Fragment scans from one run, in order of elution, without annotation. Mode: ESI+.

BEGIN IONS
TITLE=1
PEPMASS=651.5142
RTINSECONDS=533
651.5148 100
649.4973 45
648.4872 28
339.2519 5
647.4826 3
337.2290 2
395.2723 2
END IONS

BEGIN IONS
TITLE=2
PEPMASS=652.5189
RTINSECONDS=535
649.5001 100
650.5034 57
652.5177 55
339.2513 17
395.2739 7
337.2328 6
393.2503 5
313.2755 5
317.2078 5
END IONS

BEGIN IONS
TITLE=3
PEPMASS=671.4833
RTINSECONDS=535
671.4851 100
603.4573 18
333.2054 17
605.4736 17
669.4729 15
605.4062 6
274.2717 5
668.4765 5
606.4721 5
389.2379 5
336.2268 4
335.2089 4
391.2451 4
387.2088 4
669.5627 4
339.2867 3
313.2783 3
312.2944 3
359.2277 3
389.1960 3
606.4055 3
357.1678 3
604.4535 3
390.2286 3
331.1793 3
669.3255 3
315.1935 2
604.3817 2
END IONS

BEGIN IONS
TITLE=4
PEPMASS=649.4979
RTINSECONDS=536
647.4826 100
649.4996 58
559.3971 22
646.4689 17
335.2162 11
560.3975 9
391.2444 7
629.4593 4
337.2332 4
END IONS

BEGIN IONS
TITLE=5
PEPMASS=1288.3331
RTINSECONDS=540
663.8318 100
1288.3363 90
647.4870 29
1286.3264 20
664.8396 16
648.4924 14
END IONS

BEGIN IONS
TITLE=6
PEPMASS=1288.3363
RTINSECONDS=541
663.8340 100
1288.3375 79
647.4850 32
664.8359 17
648.4864 15
1286.3202 10
649.4951 4
END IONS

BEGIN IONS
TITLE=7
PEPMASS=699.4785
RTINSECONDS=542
631.4906 100
632.4925 56
629.4598 13
633.5010 10
630.4641 8
319.2232 6
375.2450 6
421.2382 4
END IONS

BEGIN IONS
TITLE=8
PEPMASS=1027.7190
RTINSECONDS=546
629.4716 100
421.2283 73
630.4750 40
422.2330 14
631.4839 9
END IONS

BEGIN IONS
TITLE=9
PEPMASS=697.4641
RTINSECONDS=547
629.4760 100
630.4781 39
631.4850 15
317.2099 7
633.4985 5
630.3840 5
END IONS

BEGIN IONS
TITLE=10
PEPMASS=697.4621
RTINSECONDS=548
629.4755 100
630.4764 42
631.4847 13
633.5070 13
317.2081 7
632.4940 4
END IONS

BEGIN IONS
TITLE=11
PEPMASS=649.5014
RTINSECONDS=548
649.4995 100
647.4821 57
519.3680 40
533.3785 24
337.2309 17
293.2076 15
520.3619 12
646.5039 12
335.2152 10
407.2778 10
211.0574 8
393.2625 7
534.3758 7
264.2690 6
646.4628 6
647.2780 5
351.2510 5
341.2961 5
138.0280 4
521.2998 4
521.3715 4
109.1000 4
391.2453 4
421.2179 4
293.1423 4
631.4357 4
338.2282 3
221.0975 3
END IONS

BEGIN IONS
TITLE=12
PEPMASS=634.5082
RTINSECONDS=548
634.5089 100
631.4840 82
632.4880 37
630.4822 10
318.2087 6
321.2397 5
631.3510 5
319.2107 4
END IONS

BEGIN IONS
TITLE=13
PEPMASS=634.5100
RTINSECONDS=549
634.5082 100
631.4854 47
632.4910 28
321.2407 7
377.2639 4
313.2755 3
630.4723 3
318.2151 3
293.2080 3
322.2431 2
END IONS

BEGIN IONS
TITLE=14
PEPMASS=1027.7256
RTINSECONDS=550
421.2315 100
629.4747 76
630.4799 35
633.5103 12
422.2339 11
631.4850 11
321.1414 6
226.9512 5
END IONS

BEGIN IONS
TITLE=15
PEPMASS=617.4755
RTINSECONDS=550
617.4780 100
319.2226 12
375.2549 11
305.2137 8
216.9172 7
540.0233 7
615.4557 7
299.2596 7
107.0916 6
421.2308 6
307.2209 6
305.1845 5
333.2202 5
483.3448 5
320.2244 5
280.2313 5
286.0277 5
195.1063 4
109.0989 4
217.1134 4
369.2832 4
END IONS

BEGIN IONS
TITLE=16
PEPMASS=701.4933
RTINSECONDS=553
633.5062 100
634.5062 52
631.4840 11
635.5051 10
321.2394 5
633.3501 4
END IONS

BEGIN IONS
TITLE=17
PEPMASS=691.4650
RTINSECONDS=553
633.5065 100
634.5138 35
631.4960 24
359.2933 19
635.5131 15
689.5363 13
360.2914 12
165.1244 12
361.3081 11
313.2705 9
321.2377 8
632.5041 8
629.4210 8
433.3540 8
377.2584 8
630.4104 7
321.1426 6
377.3159 6
314.2719 5
689.4618 5
434.3272 5
635.3765 5
226.9355 5
647.4871 5
191.0133 4
435.3051 4
634.0434 4
235.2110 4
END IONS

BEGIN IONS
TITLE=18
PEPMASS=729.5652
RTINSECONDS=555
729.5582 100
659.5156 26
727.5499 22
417.2945 20
660.5273 13
184.0787 8
313.2689 7
474.3339 5
473.3332 5
418.2951 5
727.4954 4
405.2684 4
389.2628 4
417.1978 4
727.4197 3
643.4826 3
522.3708 3
589.5577 3
631.5057 3
473.3036 3
473.2510 3
605.4476 3
661.5345 3
377.2615 3
571.2370 3
410.1979 2
614.4485 2
321.1425 2
END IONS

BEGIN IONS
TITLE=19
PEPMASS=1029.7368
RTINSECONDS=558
421.2293 100
631.4842 74
632.4980 27
422.2349 17
633.4984 9
321.1388 5
END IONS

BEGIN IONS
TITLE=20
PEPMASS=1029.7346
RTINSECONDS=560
421.2299 100
631.4886 51
422.2343 20
632.4924 20
633.4971 7
423.2336 4
321.1426 4
226.9518 4
END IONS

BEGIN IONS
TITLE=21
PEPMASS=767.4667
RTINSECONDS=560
631.4871 100
632.4894 41
633.4979 11
146.9799 6
END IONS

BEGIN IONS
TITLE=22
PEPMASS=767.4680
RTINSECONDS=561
631.4908 100
632.4922 48
633.4959 16
319.2253 6
164.0068 5
184.0772 4
END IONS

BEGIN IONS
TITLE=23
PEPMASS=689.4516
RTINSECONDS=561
631.4904 100
632.4965 41
319.2223 16
633.4894 9
619.4904 6
375.2371 5
629.4746 4
END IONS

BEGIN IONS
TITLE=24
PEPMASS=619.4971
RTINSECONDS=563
619.4901 100
540.0125 51
477.9952 21
558.0032 19
455.9859 16
617.4693 11
351.9632 10
341.3100 10
421.2278 9
341.2761 9
218.9199 9
411.9734 8
393.9446 8
307.2329 7
321.2415 7
413.9391 6
261.2137 6
393.9229 6
617.3892 6
475.9840 6
290.9416 6
107.0845 6
321.2061 6
416.9621 6
333.9426 5
342.2853 5
147.1187 5
201.1656 5
END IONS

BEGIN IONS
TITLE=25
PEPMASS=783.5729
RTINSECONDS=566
184.0734 100
783.5739 22
146.9809 11
599.4896 6
185.0764 5
END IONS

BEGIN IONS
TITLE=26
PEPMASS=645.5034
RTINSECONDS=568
645.5027 100
319.2186 8
643.4991 7
587.4327 6
331.1927 5
643.4653 4
335.2220 4
226.9538 4
176.0622 4
246.2441 3
327.2952 3
375.2599 3
164.9119 3
135.0002 3
321.2481 3
END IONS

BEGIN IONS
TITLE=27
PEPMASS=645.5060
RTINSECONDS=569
645.5079 100
319.2224 24
643.4623 8
587.4536 7
321.2292 5
510.2658 5
309.1656 4
375.2560 4
421.2414 4
200.9420 3
393.2664 3
269.0761 3
175.0334 3
164.9184 3
158.9468 3
588.4720 3
642.3782 3
END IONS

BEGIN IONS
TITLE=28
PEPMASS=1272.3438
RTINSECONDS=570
1272.3411 100
663.8350 83
1270.3085 17
664.8293 15
1269.2994 14
1268.3245 12
629.4660 10
631.4930 10
664.7867 8
226.9527 6
808.5753 6
630.4780 6
665.8402 5
796.5851 5
796.5353 4
352.8893 4
632.4802 4
663.6838 4
960.0428 4
1200.7944 4
793.5553 3
270.9730 3
864.5657 3
430.9200 3
1269.5123 3
1270.1732 3
END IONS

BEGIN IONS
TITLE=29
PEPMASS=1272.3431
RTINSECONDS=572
1272.3419 100
663.8321 92
664.8402 20
631.4896 14
629.4784 11
1270.3083 9
1269.2753 7
633.4916 7
664.7689 6
226.9546 6
632.4798 6
1268.3159 5
1270.2220 5
629.4389 4
808.6050 4
663.6597 4
961.0756 4
END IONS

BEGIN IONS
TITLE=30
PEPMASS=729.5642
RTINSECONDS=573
729.5651 100
407.2766 25
503.3635 17
421.2328 13
661.5613 13
661.5401 13
616.4343 12
463.3304 12
417.2952 12
617.4781 9
662.5435 9
184.0712 9
421.2850 9
408.2741 8
613.4805 8
418.2977 8
658.5049 8
313.2730 7
662.4907 7
659.5253 7
517.3762 7
351.2452 6
118.0864 6
211.0522 6
504.3735 5
230.0343 5
659.4717 5
281.1439 5
END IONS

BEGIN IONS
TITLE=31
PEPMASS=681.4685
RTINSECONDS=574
613.4743 100
614.4772 42
615.4824 18
613.4020 15
613.3482 7
679.5264 6
226.9479 6
678.5383 5
325.2106 5
360.2501 4
216.9092 4
342.0471 4
END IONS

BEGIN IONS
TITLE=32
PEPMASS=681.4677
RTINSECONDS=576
613.4760 100
614.4706 49
615.4913 12
613.3378 10
421.2004 7
421.2294 7
615.4550 7
216.9201 6
678.5343 6
270.9755 5
678.5034 5
360.2419 5
135.0024 4
203.1430 4
311.2410 4
245.1590 4
END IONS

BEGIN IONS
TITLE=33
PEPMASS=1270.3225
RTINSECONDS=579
663.8325 100
1270.3218 81
664.8356 19
629.4688 15
630.4733 6
663.6969 5
END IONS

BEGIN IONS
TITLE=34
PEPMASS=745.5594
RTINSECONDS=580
184.0704 100
745.5551 52
613.4709 42
421.2281 41
629.4741 18
605.5518 11
200.9547 10
743.5544 9
631.4798 9
270.9781 9
633.5178 7
422.2365 7
433.2906 7
211.0424 7
135.0048 6
614.4504 5
743.4520 5
226.9472 5
310.3088 5
630.4655 5
433.2523 5
614.4922 5
373.2406 5
185.0729 5
613.3603 4
495.2673 4
517.3595 4
335.2211 4
END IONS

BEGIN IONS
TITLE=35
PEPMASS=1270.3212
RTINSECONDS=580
663.8306 100
1270.3215 71
664.8351 15
629.4709 12
630.4762 7
END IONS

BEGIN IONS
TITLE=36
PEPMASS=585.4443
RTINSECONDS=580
585.4435 100
226.9577 6
316.2044 6
200.9461 5
175.0755 4
190.0706 4
321.1519 4
421.1931 4
514.3902 4
216.9302 3
END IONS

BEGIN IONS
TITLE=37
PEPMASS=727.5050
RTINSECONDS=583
659.5193 100
660.5276 36
661.5297 16
601.4844 6
660.4394 6
216.9262 5
659.3621 5
421.2342 4
END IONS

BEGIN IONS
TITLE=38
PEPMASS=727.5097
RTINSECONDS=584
659.5211 100
660.5217 49
661.5337 12
421.2355 7
226.9478 7
200.9595 6
319.2198 6
321.1508 6
270.9755 6
662.5358 5
685.4198 5
601.4937 5
657.5035 5
661.4810 4
END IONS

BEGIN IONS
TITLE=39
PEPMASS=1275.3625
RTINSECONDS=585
663.8316 100
1272.3370 40
1275.3610 26
664.8371 26
1271.3350 25
1273.3511 22
1270.3276 18
631.4811 10
633.5134 9
226.9540 6
630.4871 5
665.8399 5
632.4747 4
629.4794 4
END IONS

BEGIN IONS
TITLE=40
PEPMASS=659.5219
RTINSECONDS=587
659.5230 100
319.2240 22
657.5071 6
320.2270 5
375.2465 5
319.1745 4
341.3007 4
376.2571 3
321.2328 2
377.2709 2
200.9623 2
320.1881 1
320.1372 1
620.5118 1
589.4819 1
135.0045 1
226.9511 1
522.0172 1
657.3865 1
421.2389 1
321.1475 1
376.2215 1
176.0677 1
363.2571 1
285.2765 1
END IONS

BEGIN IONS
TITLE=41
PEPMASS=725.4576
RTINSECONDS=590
589.4789 100
590.4825 42
685.4354 39
686.4330 17
591.4854 10
589.3402 5
158.9644 5
687.4443 4
END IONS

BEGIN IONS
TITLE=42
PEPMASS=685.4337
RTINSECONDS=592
685.4331 100
615.4933 5
616.4970 2
421.2236 1
END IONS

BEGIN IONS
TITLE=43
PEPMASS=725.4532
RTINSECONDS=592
685.4336 100
686.4376 46
589.4779 22
687.4394 9
590.4815 8
END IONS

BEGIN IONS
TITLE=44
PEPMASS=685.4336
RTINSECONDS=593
685.4327 100
615.4950 26
616.4975 15
617.5013 3
END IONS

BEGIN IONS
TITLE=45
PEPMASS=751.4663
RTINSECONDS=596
615.4937 100
616.5012 38
184.0717 14
158.9647 9
617.5097 8
617.4784 8
615.3096 4
END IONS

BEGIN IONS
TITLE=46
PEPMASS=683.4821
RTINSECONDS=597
615.4942 100
616.4999 47
617.5020 9
END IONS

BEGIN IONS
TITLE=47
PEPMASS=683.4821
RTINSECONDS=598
615.4935 100
616.4995 44
617.5034 8
END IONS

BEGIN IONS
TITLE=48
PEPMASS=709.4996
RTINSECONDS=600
641.5091 100
642.5134 45
421.2151 13
643.5125 13
221.0560 6
642.3875 6
327.1641 5
325.2167 5
707.3673 5
339.2861 5
607.4105 5
707.1479 5
639.4656 4
361.2675 4
END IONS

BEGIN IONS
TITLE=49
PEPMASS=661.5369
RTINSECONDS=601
661.5319 100
421.2233 14
309.2624 10
591.4921 9
495.2610 7
659.5267 7
590.4885 6
589.5695 6
314.2978 5
268.9937 5
408.2367 5
551.3176 5
END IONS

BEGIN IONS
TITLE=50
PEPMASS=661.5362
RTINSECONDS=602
661.5337 100
659.5103 10
309.2877 10
321.2332 9
590.4747 8
233.0743 7
311.2856 5
592.4978 5
341.3097 5
421.2098 4
592.4706 4
321.1372 4
END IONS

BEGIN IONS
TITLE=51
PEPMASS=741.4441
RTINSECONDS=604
615.4911 100
603.4938 94
616.5062 52
604.4867 31
421.2334 13
615.4091 10
605.5139 9
313.2647 8
617.5132 7
158.9642 7
603.3865 7
616.4375 7
685.4406 7
605.4733 7
370.2111 6
604.4026 6
603.3386 6
364.1870 6
313.2130 6
359.2626 6
669.5462 5
645.0860 5
END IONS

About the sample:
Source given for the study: animalia
Instrument: maXis
Preparation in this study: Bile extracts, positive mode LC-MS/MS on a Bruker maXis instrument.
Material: bile
Method: positive mode LC-MS/MS, maXis
Project: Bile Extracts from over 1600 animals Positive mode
